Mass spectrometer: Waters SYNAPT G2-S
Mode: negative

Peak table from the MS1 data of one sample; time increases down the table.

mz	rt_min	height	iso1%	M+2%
160.061	0.91	2.6e3	-	-
477.126	0.91	2.4e3	-	-
218.012	0.91	2.2e3	-	-
141.019	0.91	2.1e3	-	-
206.049	0.91	1.6e3	-	-
165.019	0.91	1.4e3	-	-
133.050	0.91	1.3e3	-	-
142.051	0.91	5.5e2	-	-
286.057	0.91	4.5e2	-	-
312.022	0.91	3.7e2	-	-
319.066	0.91	3.6e2	-	-
154.051	0.91	3.4e2	-	-
207.015	0.91	3.2e2	-	-
138.055	0.91	2.9e2	-	-
278.034	0.91	2.7e2	-	-
187.025	0.92	3.5e3	-	-
343.078	0.92	3.0e3	-	-
268.050	0.92	2.0e3	-	-
244.976	0.92	1.2e3	-	-
551.162	0.92	9.9e2	-	-
279.018	0.92	9.2e2	-	-
172.062	0.92	6.7e2	-	-
184.958	0.92	4.5e2	-	-
335.064	0.92	3.7e2	-	-
281.028	0.95	2.6e3	-	-
108.045	0.95	1.9e3	-	-
210.044	0.95	1.8e3	-	-
325.017	0.95	1.2e3	-	-
252.018	0.95	7.1e2	-	-
213.003	0.95	4.0e2	-	-
297.001	0.95	3.7e2	-	-
387.017	0.97	2.8e3	-	-
338.049	0.97	1.8e3	-	-
343.028	0.97	1.1e3	-	-
402.992	0.97	1.0e3	-	-
324.892	0.97	4.6e2	-	-
389.014	0.97	4.3e2	-	-
123.008	0.97	4.0e2	-	-
359.025	0.97	3.6e2	-	-
130.998	0.99	2.5e3	-	-
173.093	0.99	2.3e3	-	-
322.894	0.99	2.3e3	-	-
306.920	0.99	2.1e3	11	-
219.992	0.99	1.9e3	-	-
284.938	0.99	1.4e3	-	-
216.099	0.99	1.3e3	-	-
206.996	0.99	7.0e2	-	-
383.047	0.99	6.5e2	-	-
373.038	0.99	6.1e2	-	-
417.034	0.99	4.6e2	-	-
486.050	0.99	4.1e2	-	-
419.119	1.00	2.5e3	18	-
418.110	1.00	1.5e3	-	-
518.057	1.00	1.2e3	-	-
403.101	1.00	9.5e2	-	-
368.059	1.00	9.4e2	-	-
321.084	1.00	9.2e2	-	-
477.089	1.00	7.9e2	-	-
499.016	1.00	5.6e2	-	-
184.986	1.00	5.4e2	-	-
331.067	1.00	3.9e2	-	-
116.035	1.00	3.1e2	-	-
195.032	1.02	3.9e3	-	-
102.056	1.02	2.7e3	-	-
148.033	1.02	1.9e3	-	-
151.040	1.02	1.6e3	-	-
219.008	1.02	1.4e3	-	-
141.019	1.02	1.3e3	-	-
100.076	1.02	1.1e3	-	-
366.022	1.02	1.0e3	-	-
370.077	1.02	9.7e2	-	-
383.119	1.02	8.6e2	-	-
420.060	1.02	8.4e2	-	-
146.045	1.02	7.7e2	-	-
126.055	1.02	7.7e2	-	-
169.050	1.02	6.4e2	-	-
246.062	1.02	5.1e2	-	-
455.087	1.04	3.8e3	20	-
470.094	1.04	3.6e3	-	-
142.051	1.04	3.2e3	-	-
243.062	1.04	3.1e3	-	-
100.040	1.04	2.8e3	-	-
187.072	1.04	1.7e3	-	-
181.012	1.04	1.5e3	-	-
186.041	1.04	1.4e3	-	-
177.040	1.04	1.1e3	-	-
292.086	1.04	9.9e2	-	-
299.137	1.04	8.9e2	-	-
292.050	1.04	5.0e2	-	-
212.057	1.04	4.1e2	-	-
189.040	1.05	3.9e3	-	-
381.049	1.05	3.0e3	-	-
342.119	1.05	2.2e3	-	-
293.033	1.05	1.4e3	-	-
133.050	1.05	1.4e3	-	-
324.075	1.05	1.0e3	-	-
364.126	1.05	1.0e3	-	-
202.072	1.05	9.6e2	-	-
163.039	1.05	8.6e2	-	-
291.065	1.05	3.3e2	-	-
